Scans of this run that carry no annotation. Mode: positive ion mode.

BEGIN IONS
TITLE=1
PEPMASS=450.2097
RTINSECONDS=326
390.1877 100
450.2054 47
330.1614 36
209.1165 27
270.1430 14
188.1413 12
331.1713 12
181.0852 12
382.2335 12
205.0276 11
391.1987 11
328.9169 10
210.1258 10
257.1431 10
311.1274 9
178.0922 9
194.0921 9
355.1624 9
169.1200 8
306.1771 8
227.1406 8
300.8943 7
177.1261 7
254.1674 7
189.1472 7
246.1505 7
226.1613 7
435.2666 7
END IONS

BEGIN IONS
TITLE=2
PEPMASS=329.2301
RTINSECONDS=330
329.2273 100
195.1407 19
205.1497 13
295.1992 11
232.9659 10
237.1226 9
285.1810 9
303.1952 8
253.0986 8
268.1729 6
END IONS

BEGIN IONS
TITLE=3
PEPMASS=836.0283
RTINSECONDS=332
836.0311 100
808.0106 68
558.1116 19
312.1132 19
809.0129 17
359.1802 17
484.7404 16
705.2170 16
803.0314 16
304.0513 15
412.8101 15
708.2585 15
706.9900 15
259.1291 14
449.2421 14
233.1215 13
242.9648 13
463.2608 13
389.1207 12
636.7312 12
509.4530 12
834.4580 12
291.0941 12
396.1676 12
735.9993 12
350.8525 12
590.2946 12
560.2949 11
END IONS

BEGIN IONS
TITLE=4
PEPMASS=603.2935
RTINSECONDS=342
313.1408 100
253.1185 28
314.1396 11
488.1926 7
229.1197 7
416.4943 6
370.1024 6
201.1595 6
254.1246 6
422.9851 5
185.1261 5
315.1671 5
452.2891 4
565.2736 4
321.9698 4
315.2286 4
497.1422 4
331.1789 4
303.1243 4
461.2922 4
252.9958 4
313.3054 4
553.0412 3
446.2336 3
480.6523 3
268.1349 3
310.1366 3
585.2925 3
END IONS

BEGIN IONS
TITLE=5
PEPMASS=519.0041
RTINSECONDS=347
395.4818 100
312.9590 75
299.0586 74
517.3049 70
289.1416 61
404.9940 57
346.1669 53
265.9669 51
311.9642 51
424.9691 51
214.9203 47
406.1834 47
324.6864 46
269.1314 43
433.4783 43
386.9791 42
326.0023 41
516.3495 40
237.1282 40
309.1638 40
343.1845 40
309.2417 39
237.0377 36
314.1453 36
487.3128 36
466.2989 35
424.4753 35
484.1471 35
END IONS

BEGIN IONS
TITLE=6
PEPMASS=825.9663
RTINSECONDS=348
825.9670 100
537.2933 11
328.0729 9
526.1049 9
591.2767 9
602.7012 8
761.4486 8
808.9749 8
483.0523 8
498.9708 8
717.0910 8
290.0717 7
371.2056 7
625.3813 7
595.6746 7
810.2941 7
824.3818 7
643.1854 7
648.2814 7
787.4205 7
387.1922 7
710.2112 7
778.3461 7
406.1060 7
763.3130 7
526.3538 7
824.2574 7
614.2182 7
END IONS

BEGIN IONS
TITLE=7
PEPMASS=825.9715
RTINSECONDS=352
825.9727 100
437.1953 25
609.0142 11
587.2798 11
373.2149 11
351.1636 10
175.0757 10
463.2233 10
258.0300 10
797.2404 10
715.7698 9
422.1668 9
702.3966 9
448.9402 9
378.2454 8
427.2467 8
245.0312 8
558.3978 8
807.0458 8
410.2372 8
533.1064 8
599.2682 8
501.2183 8
493.0142 8
552.5043 8
711.3397 8
766.3893 8
792.5662 8
END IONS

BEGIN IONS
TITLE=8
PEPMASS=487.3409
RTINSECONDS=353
487.3365 100
451.3268 62
469.3379 53
470.3349 35
441.3426 34
191.1813 28
311.1550 27
217.1943 26
223.1474 25
467.3195 25
189.1609 23
281.0440 22
199.1503 22
273.1847 21
326.8682 21
398.9804 21
364.9352 20
217.1636 20
169.1001 19
257.2001 19
442.3331 19
433.3138 19
383.2617 18
317.2052 18
379.2621 18
311.2366 18
237.0303 18
187.1599 18
END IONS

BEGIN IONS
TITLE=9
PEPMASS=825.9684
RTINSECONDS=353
825.9651 100
681.2893 18
822.0358 17
222.1348 15
325.1189 15
490.0846 13
215.1476 12
229.1262 12
505.6845 12
431.0906 12
265.1777 11
443.3947 10
580.7518 10
539.2305 10
657.4097 10
400.1339 9
292.0989 9
579.2083 9
615.4751 9
542.1954 9
569.2133 9
783.3940 9
552.9642 9
365.2388 9
403.1600 9
305.0807 8
419.2947 8
442.1660 8
END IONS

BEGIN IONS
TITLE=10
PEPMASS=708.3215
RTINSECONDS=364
708.3167 100
648.2922 70
337.1067 35
649.3049 29
588.2772 28
589.2786 20
266.1856 18
528.2607 16
381.1295 11
529.2620 10
409.0522 10
326.2126 10
651.3376 9
306.9983 8
269.2135 8
291.1032 8
395.1153 8
389.0491 8
399.0795 7
338.1083 7
671.3535 7
354.2122 7
480.2838 7
350.0923 6
680.3067 6
651.2591 6
334.2205 6
287.0504 6
END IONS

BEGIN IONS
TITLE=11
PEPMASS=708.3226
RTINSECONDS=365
648.2969 100
708.3215 91
381.1305 65
588.2816 32
266.1875 29
649.3075 14
650.3129 13
589.2805 11
284.2189 11
327.2300 11
470.1696 10
528.2433 10
267.2005 10
421.1313 10
393.2643 9
638.2707 9
384.8131 9
377.1733 8
433.0688 8
430.2410 8
686.0887 8
397.0359 8
505.6012 8
606.9750 8
342.1719 7
383.1284 7
326.2196 7
383.1555 7
END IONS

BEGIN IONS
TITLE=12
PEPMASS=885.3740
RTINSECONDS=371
885.3725 100
825.3553 16
843.9755 16
225.1671 14
844.9739 11
383.2198 9
766.3605 9
193.0604 9
727.7087 9
811.2610 9
672.2614 8
175.1501 8
415.1043 8
635.2830 8
186.1324 8
332.1559 8
625.1892 8
623.1448 7
629.4265 7
324.0869 7
857.4561 7
276.1732 7
528.2239 7
279.0821 7
807.7826 7
229.0794 7
310.1404 7
629.2687 7
END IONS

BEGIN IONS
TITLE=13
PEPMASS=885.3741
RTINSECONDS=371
885.3669 100
825.3459 27
443.2439 25
765.3405 22
826.3506 22
719.8713 20
321.1423 18
766.3455 17
286.9543 17
441.2055 16
730.6359 16
610.4162 16
565.9523 15
413.2623 15
647.1906 15
403.1809 15
455.2985 15
788.5209 15
387.1646 15
225.1508 15
625.2175 15
610.1901 14
374.2229 14
457.2318 14
535.4821 14
845.0175 14
475.2228 14
360.1455 13
END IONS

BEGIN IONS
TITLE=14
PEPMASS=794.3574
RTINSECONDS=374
794.3559 100
734.3306 38
735.3384 19
292.2096 10
614.2891 6
674.3099 6
352.2465 5
289.1621 5
676.3202 4
211.1428 4
359.0212 4
493.3209 4
182.0911 4
272.0156 4
337.2058 4
733.8319 4
736.3481 4
603.5320 4
605.2305 4
405.1890 4
280.9979 3
322.2262 3
201.1478 3
496.2453 3
239.1020 3
503.2710 3
195.0029 3
683.1351 3
END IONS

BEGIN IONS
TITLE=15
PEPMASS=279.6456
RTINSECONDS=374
240.0989 100
241.0998 56
184.0771 32
181.0234 26
237.0847 24
233.0847 21
273.0125 20
201.0795 18
230.9814 18
261.2349 16
263.1575 16
245.0898 16
259.1236 16
200.2014 15
245.2258 15
236.1154 13
249.0409 12
END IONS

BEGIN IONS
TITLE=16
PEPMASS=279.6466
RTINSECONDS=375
240.0926 100
181.0266 66
177.0568 57
226.0151 57
189.0641 55
175.1266 50
266.9794 50
256.9764 48
227.0555 44
184.0713 42
236.9786 39
179.0317 37
261.1826 34
261.9349 34
273.0058 32
202.0340 27
211.9815 26
196.0518 20
199.1713 19
173.1390 17
END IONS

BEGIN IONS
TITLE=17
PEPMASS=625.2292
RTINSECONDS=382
625.2256 100
565.2103 82
566.2132 62
520.2053 13
567.2181 12
552.1943 11
569.2397 8
493.1881 7
607.2263 6
549.2075 6
623.2415 6
550.2150 6
583.2580 5
623.3755 5
542.2096 5
521.2238 5
622.0351 4
522.2190 4
494.1801 4
249.9113 4
533.1880 4
479.2095 3
355.2489 3
580.4149 3
584.2535 3
248.9897 3
564.2415 3
319.0041 3
END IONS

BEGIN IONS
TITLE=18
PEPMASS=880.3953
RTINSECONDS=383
880.3926 100
820.3730 33
821.3748 10
760.3497 7
203.1857 5
260.0991 5
570.9771 5
484.2700 5
636.8668 5
393.1956 5
262.2419 5
712.2560 5
378.2361 4
814.9987 4
225.1306 4
727.6949 4
822.4005 4
587.1130 4
619.6302 4
245.1182 4
302.2077 4
510.0794 4
695.6865 4
820.4781 4
360.9768 4
383.1431 4
438.2513 4
832.3076 4
END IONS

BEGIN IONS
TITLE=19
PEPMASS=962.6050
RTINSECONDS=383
962.5938 100
529.2808 17
422.3950 15
409.0273 13
479.3000 13
656.7758 13
521.3536 12
572.1885 12
552.3220 12
571.5984 12
564.1890 11
395.4792 11
671.8508 11
792.7305 11
692.1257 10
666.0605 10
958.9998 10
736.1324 10
887.3889 10
538.2946 10
298.1433 10
639.2014 10
901.5134 10
953.6030 10
593.3116 10
811.4960 10
326.1650 9
255.1732 9
END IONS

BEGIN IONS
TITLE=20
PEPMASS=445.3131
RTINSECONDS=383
445.3116 100
389.2677 13
338.8938 10
220.9204 8
360.2151 8
263.1457 7
285.1828 7
227.1427 7
367.2146 7
217.2008 6
185.1414 6
309.1580 6
189.0887 6
277.2173 6
373.0371 5
425.3343 5
357.1595 5
367.2953 5
369.1347 5
407.2817 5
384.2094 5
328.9709 5
310.1668 4
401.1662 4
339.3009 3
END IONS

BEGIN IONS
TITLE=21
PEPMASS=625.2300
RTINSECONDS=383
565.2074 100
625.2286 67
566.2108 52
493.1821 10
521.2169 8
607.2535 7
520.2114 7
567.2154 7
549.1956 5
521.7935 5
607.2098 5
568.2088 5
522.2195 4
569.2253 4
542.2239 4
229.1219 4
493.3637 4
601.2098 4
168.0893 4
547.2106 4
565.2651 4
531.2035 3
552.1980 3
557.2538 3
505.1952 3
623.0505 3
227.9232 3
331.0942 3
END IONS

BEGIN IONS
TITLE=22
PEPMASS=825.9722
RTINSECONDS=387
825.9665 100
539.6631 14
395.0522 13
823.0103 11
445.2958 10
793.4265 9
683.3204 9
587.7526 8
261.1390 8
497.0279 8
599.2242 8
537.1472 8
634.1807 8
230.1280 8
344.0818 8
544.1479 8
219.1409 8
183.1140 7
363.0613 7
362.9496 7
810.8933 7
238.9731 6
299.0842 6
346.2433 6
251.2366 6
617.3788 6
691.2596 6
710.9943 6
END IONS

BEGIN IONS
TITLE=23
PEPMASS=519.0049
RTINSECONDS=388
184.0732 100
424.4745 33
337.2682 29
433.4882 29
517.3085 28
517.3525 28
451.4892 28
423.4928 25
207.1206 21
461.0058 21
404.2366 20
285.1489 20
442.4853 20
209.1127 19
184.1218 18
339.9790 18
499.2566 18
359.2420 16
386.9713 16
433.9371 16
244.0669 14
431.2890 14
504.3929 13
380.1479 13
399.1594 13
444.2423 13
368.3490 12
442.2575 12
END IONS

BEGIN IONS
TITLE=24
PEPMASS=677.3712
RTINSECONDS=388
677.3708 100
515.3191 14
428.6831 10
199.1137 10
389.1414 10
625.1553 9
390.0174 9
667.1384 9
393.1011 8
453.2942 8
314.2686 8
539.2017 8
310.1518 7
592.1960 7
264.1285 7
513.2177 7
212.1518 7
388.1527 7
343.0861 7
322.1499 6
338.1214 6
393.2170 6
190.0908 6
607.1948 6
399.2537 6
325.1222 6
362.0944 6
575.7168 6
END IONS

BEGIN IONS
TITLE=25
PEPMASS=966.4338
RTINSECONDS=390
966.4272 100
906.4182 22
963.6077 13
846.3984 10
962.6014 10
388.1636 9
907.4300 8
628.7228 8
672.3560 7
963.1010 7
354.0553 7
489.2041 6
847.3884 6
663.3289 6
786.4315 6
559.7512 6
922.0347 6
488.2203 6
662.4371 6
242.1495 6
259.1694 6
877.5286 5
812.0142 5
837.1411 5
962.1002 5
797.0731 5
271.1258 5
716.9416 5
END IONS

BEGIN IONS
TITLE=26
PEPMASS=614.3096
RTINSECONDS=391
180.0642 100
278.0427 60
260.0315 31
597.3292 27
187.1552 24
230.1240 22
184.9916 19
300.0589 19
387.2827 19
188.1098 17
375.9781 17
424.2796 17
505.1940 17
581.3015 17
429.2519 17
199.0770 16
549.3497 16
611.9000 16
236.0784 16
203.0646 16
487.3018 15
299.1787 15
337.2795 15
609.0192 15
579.0198 15
612.3766 15
235.1444 14
341.2373 14
END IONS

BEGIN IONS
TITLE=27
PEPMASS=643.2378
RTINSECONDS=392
556.2292 100
643.2328 55
563.2249 53
208.0587 32
483.2043 29
555.2773 29
584.2145 28
641.2587 27
255.0581 26
581.2516 26
585.2358 22
623.2430 22
357.1504 21
537.2482 21
261.1450 20
564.1922 20
458.2116 20
493.2208 20
625.2311 20
523.2236 20
555.2245 20
559.2632 19
608.2621 19
325.2639 19
522.2316 18
582.2591 18
583.2178 18
599.2542 18
END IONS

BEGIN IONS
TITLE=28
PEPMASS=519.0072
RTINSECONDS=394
459.2460 100
184.0762 28
460.2591 25
395.4849 22
424.4763 22
325.1237 18
426.9793 18
507.4960 13
482.3344 12
247.1673 12
368.9655 12
267.1424 12
451.4894 12
376.9929 11
448.2526 11
399.1581 11
236.9292 11
352.1656 11
286.1890 11
474.2707 11
439.2909 10
381.2426 10
484.2993 10
453.3806 10
191.1249 10
285.8926 9
499.2958 9
501.3052 9
END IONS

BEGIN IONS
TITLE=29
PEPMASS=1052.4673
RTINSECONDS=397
1052.4714 100
319.2290 9
1013.3322 7
993.4606 7
1050.4899 7
590.6476 7
299.2103 6
226.0903 6
1044.1346 6
1014.0377 6
351.1316 6
727.3682 6
828.6808 6
245.1478 6
417.2421 6
507.1237 6
183.1144 5
550.1727 5
713.2197 5
534.3403 5
580.1418 5
819.1653 5
435.2563 5
445.1024 5
417.1647 5
585.2537 5
664.6420 5
922.0000 5
END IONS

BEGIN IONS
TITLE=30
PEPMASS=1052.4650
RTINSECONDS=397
1052.4683 100
992.4335 16
922.0130 10
1037.3967 8
507.2698 8
1048.0088 7
381.1839 7
1050.3622 7
338.2872 7
508.2999 7
598.2988 6
593.3019 6
599.3457 6
1049.5638 6
230.1258 6
380.1599 6
881.9600 6
739.0080 6
676.7591 6
803.3977 6
491.3026 6
663.1481 5
882.0249 5
379.2618 5
871.1765 5
365.1548 5
658.8071 5
995.9510 5
END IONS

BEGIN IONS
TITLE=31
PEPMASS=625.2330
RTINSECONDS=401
547.1964 100
548.1977 37
531.1979 32
607.2075 32
623.2542 30
575.1930 29
608.2602 23
607.2626 20
581.2354 19
566.2268 19
519.2137 16
583.2594 16
563.2284 14
533.2656 14
593.2216 13
501.1850 13
537.2430 13
565.2260 12
609.2110 12
533.1807 11
529.1841 11
549.1991 10
563.3358 10
377.0405 10
610.2411 9
427.2581 9
454.3195 9
605.0468 9
END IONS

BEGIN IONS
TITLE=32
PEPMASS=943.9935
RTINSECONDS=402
471.3468 100
472.3525 64
943.9826 25
473.3520 18
209.1164 15
667.8501 15
425.2018 14
475.3453 10
483.3040 10
324.1223 9
315.2241 9
533.1916 9
545.2894 9
289.0729 8
702.2844 8
187.1107 8
531.2862 8
281.0010 8
683.1793 8
688.6107 8
619.5239 8
641.3881 8
859.2431 8
686.7946 7
230.1356 7
472.5590 7
674.3577 7
685.2639 7
END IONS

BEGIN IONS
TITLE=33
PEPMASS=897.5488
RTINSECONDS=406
425.1914 100
426.1997 19
427.1971 15
457.2107 11
436.2184 11
491.5341 10
295.1437 10
587.7558 9
353.1794 9
772.5259 9
478.2626 8
757.3371 8
858.0834 8
401.1986 8
680.9538 8
423.2614 8
386.0239 7
495.2635 7
747.4733 7
453.2093 7
615.2974 7
199.1458 7
407.2318 7
597.4019 7
858.2633 7
629.3116 7
182.0828 7
349.1865 7
END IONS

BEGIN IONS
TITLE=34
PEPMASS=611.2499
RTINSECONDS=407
611.2510 100
609.2701 20
551.2349 17
365.1328 9
552.2214 6
583.2640 5
578.2542 4
579.2590 4
479.1992 4
209.1164 3
258.1114 3
511.2215 3
245.0813 3
293.6986 3
552.2613 3
478.2083 3
402.2655 3
285.0088 3
567.2657 3
265.0456 3
465.2231 2
505.2179 2
534.2363 2
242.1827 2
255.1334 2
349.1308 2
537.2477 2
215.1590 2
END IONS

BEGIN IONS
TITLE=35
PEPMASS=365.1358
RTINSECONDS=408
365.1327 100
313.1558 16
221.1833 13
169.1000 13
295.0941 11
209.1126 10
202.8929 10
330.3142 10
233.0672 9
299.0634 7
333.1466 7
293.1671 6
END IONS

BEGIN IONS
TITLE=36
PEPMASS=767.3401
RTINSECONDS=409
365.1355 100
366.1419 21
425.1935 13
367.1443 5
426.1910 3
209.1142 3
216.0734 2
423.2352 2
443.2033 1
210.1253 1
END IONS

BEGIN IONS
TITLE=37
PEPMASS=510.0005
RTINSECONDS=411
184.0732 100
339.2854 28
492.3453 20
185.0779 15
340.2888 14
260.1146 9
271.2056 9
467.3217 9
233.0009 9
405.7199 9
431.3040 9
327.2875 9
223.1529 8
191.1050 8
185.1408 8
195.1101 8
463.3737 8
313.2087 8
339.1917 8
209.1248 8
241.1909 7
424.4760 7
234.1487 7
449.5054 7
329.1351 7
245.0759 7
312.9804 7
287.0337 6
END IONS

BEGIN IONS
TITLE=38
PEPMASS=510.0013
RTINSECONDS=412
184.0723 100
433.4868 28
404.4909 25
337.2090 23
395.4885 21
498.4890 18
184.1206 18
343.0999 18
259.0848 18
204.0449 17
353.1380 17
279.2103 17
365.1334 16
177.1291 16
469.1584 16
235.1727 16
483.3077 16
442.2451 16
424.4830 15
432.0922 15
492.3460 15
282.1473 15
253.1954 14
312.2859 14
423.2956 14
317.1368 13
451.2757 13
239.1134 12
END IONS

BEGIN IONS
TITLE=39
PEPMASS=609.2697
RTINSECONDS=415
609.2700 100
551.2314 36
549.2657 27
549.2208 19
505.2187 16
565.2556 16
477.2277 15
607.2563 11
552.2225 10
593.2313 10
581.2618 9
550.2200 8
477.1821 8
566.2442 7
346.2111 7
521.2075 7
551.3620 6
591.3745 6
293.1184 6
607.4902 6
211.1416 5
527.2356 5
607.2170 5
209.1091 5
289.0730 5
548.9852 5
283.1338 5
328.1833 5
END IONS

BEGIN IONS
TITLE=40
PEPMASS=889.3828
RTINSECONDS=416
889.3858 100
829.3698 24
830.3884 17
714.7722 14
351.1616 14
589.6646 14
227.1774 13
531.2790 13
178.0870 13
652.8392 13
809.4507 13
433.2399 12
642.0253 12
214.0566 12
293.1462 12
661.3176 12
513.2756 11
429.2134 11
434.2811 11
319.2163 11
791.2166 11
213.0758 11
543.1715 11
559.2498 11
779.0180 11
776.3265 10
886.3944 10
455.3488 10
END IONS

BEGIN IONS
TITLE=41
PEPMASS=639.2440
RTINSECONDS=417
603.2178 100
621.2322 97
561.2119 56
639.2380 55
543.1976 54
604.2286 48
589.2068 46
517.1803 31
581.2324 25
593.2270 24
622.2363 24
337.1017 23
637.2269 23
522.2264 23
559.1998 22
491.2430 22
582.2339 21
261.1843 21
518.1953 19
536.0040 19
475.2095 19
256.9996 18
437.3506 18
488.2187 18
547.1927 18
235.2372 17
637.2646 17
283.1106 17
END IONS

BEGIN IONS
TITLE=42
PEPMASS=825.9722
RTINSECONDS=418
825.9680 100
485.7041 13
640.2952 12
628.1097 11
213.1575 11
823.5137 11
333.2050 10
645.1705 10
301.0264 10
588.2629 10
695.9445 9
489.2243 9
349.1894 9
412.7732 9
597.4034 9
206.0523 9
600.9859 9
792.9028 8
585.3068 8
554.0698 8
531.2277 8
685.0496 8
773.0349 8
342.1416 8
239.0546 8
611.2283 7
675.2604 7
582.9142 7
END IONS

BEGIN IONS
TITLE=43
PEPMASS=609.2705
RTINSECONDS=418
609.2678 100
551.2311 33
565.2512 17
568.2668 12
505.2202 11
332.0503 10
607.4038 9
433.2145 7
455.2054 7
176.1092 7
201.1147 7
180.0963 6
229.1246 6
579.2164 6
581.2189 6
533.2161 6
561.2529 6
553.2335 6
453.9520 6
317.2892 6
281.0447 5
237.0126 5
516.7458 5
506.2425 5
505.0263 5
575.3398 5
513.9788 5
476.2241 5
END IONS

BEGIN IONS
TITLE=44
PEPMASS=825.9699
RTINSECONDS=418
825.9686 100
248.1227 12
573.2233 11
822.0442 10
455.2334 10
271.1782 10
693.9310 9
333.1964 9
539.7230 9
367.2736 9
459.1589 9
437.1109 8
183.9907 8
184.0741 8
447.2476 8
563.7103 8
767.4896 8
527.2467 8
698.0784 8
429.2544 7
296.2895 7
454.2519 7
738.9847 7
191.0733 7
747.3024 7
750.0352 7
458.9042 7
643.4753 7
END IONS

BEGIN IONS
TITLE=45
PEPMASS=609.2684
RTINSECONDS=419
609.2698 100
517.2228 46
518.2208 29
565.2529 23
579.2173 23
549.2450 16
580.2278 14
535.2350 13
505.2351 12
507.2289 12
566.2527 11
536.2307 10
274.9265 9
340.0769 8
567.2247 8
469.3291 8
567.2783 8
489.2289 7
438.3782 7
262.1777 7
574.0657 7
205.1351 7
550.2456 6
581.2562 6
569.2653 6
552.2589 6
593.2466 6
478.2211 6
END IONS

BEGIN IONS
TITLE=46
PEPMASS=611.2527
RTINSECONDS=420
518.2192 100
609.2641 90
517.2239 74
535.2368 50
579.2208 44
549.2414 35
568.2681 35
551.2379 34
565.2382 33
552.2515 26
593.2491 24
611.2531 23
567.2613 23
519.2267 22
536.2331 20
508.2447 19
581.2295 17
465.1913 16
569.2798 15
436.0765 15
491.2405 15
580.2196 15
506.1977 13
541.2818 13
335.2134 13
515.2010 13
553.3217 13
595.2081 13
END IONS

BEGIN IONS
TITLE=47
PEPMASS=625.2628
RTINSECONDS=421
625.2604 100
623.2468 92
563.2272 62
607.2534 59
564.2313 45
566.2135 42
622.0255 30
608.2598 23
547.2388 22
565.2488 20
608.2309 19
623.0160 19
581.2688 19
508.2029 16
595.2574 16
575.2285 15
538.2264 15
553.2426 15
502.2203 15
552.2228 15
552.2068 15
567.2108 12
199.1040 11
523.2960 11
599.2380 11
503.2380 11
227.1335 11
549.2067 11
END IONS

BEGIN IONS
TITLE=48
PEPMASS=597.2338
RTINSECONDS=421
553.2461 100
597.2310 59
554.2426 52
521.2254 47
294.1814 27
565.2094 22
566.2087 21
525.2533 20
324.1923 18
363.3078 17
595.3949 17
537.1694 16
231.0993 16
562.3179 15
272.0600 15
505.1789 15
320.1149 14
269.0671 14
379.1353 14
202.1555 14
535.2504 14
439.2554 14
315.1557 12
595.2646 12
594.2936 12
399.3213 12
519.1933 12
399.1342 11
END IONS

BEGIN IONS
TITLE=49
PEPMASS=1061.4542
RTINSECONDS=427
1061.4546 100
941.3857 15
414.1314 15
353.6543 14
441.1581 12
255.0933 11
856.3785 11
944.5955 11
277.1649 11
595.2825 11
739.1235 10
752.4415 10
499.1109 10
547.3181 10
602.3901 10
192.9635 10
560.2415 10
759.4614 9
804.7334 9
954.3458 9
779.3900 8
1001.4380 8
193.1254 8
610.2410 8
948.4712 8
540.1600 8
664.2172 8
716.7720 8
END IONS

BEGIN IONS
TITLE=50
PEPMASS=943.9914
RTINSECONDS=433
943.9930 100
385.3419 54
386.3426 28
682.6298 28
663.3850 26
704.3615 24
211.1494 24
863.9508 22
567.3658 21
768.3439 21
513.3632 19
573.3251 19
912.3159 19
612.8100 19
683.6521 19
192.0763 18
389.1537 18
585.2036 18
941.3856 18
727.3353 18
887.3621 18
359.1459 17
755.0963 17
864.3754 17
679.2190 17
711.7709 17
923.3411 17
941.5119 17
END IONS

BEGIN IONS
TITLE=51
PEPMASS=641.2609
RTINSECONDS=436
639.2405 100
563.2318 81
623.2447 61
608.2587 55
641.2640 54
536.2385 51
537.2394 43
595.2586 41
579.2616 36
624.2526 32
535.2354 32
639.4077 30
517.2267 29
581.2466 28
564.2344 27
538.2468 26
519.2297 25
520.2526 23
549.2106 23
597.2662 22
491.2086 21
504.2074 20
501.2268 19
596.2421 19
621.2328 18
495.2409 17
622.2328 17
565.2366 16
END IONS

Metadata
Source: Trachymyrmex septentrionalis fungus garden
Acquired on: maXis
Material: fungus garden
Method: C18 reversed phase, ESI, maXis Q-TOF
Extract: dichloromethane/methanol
Title: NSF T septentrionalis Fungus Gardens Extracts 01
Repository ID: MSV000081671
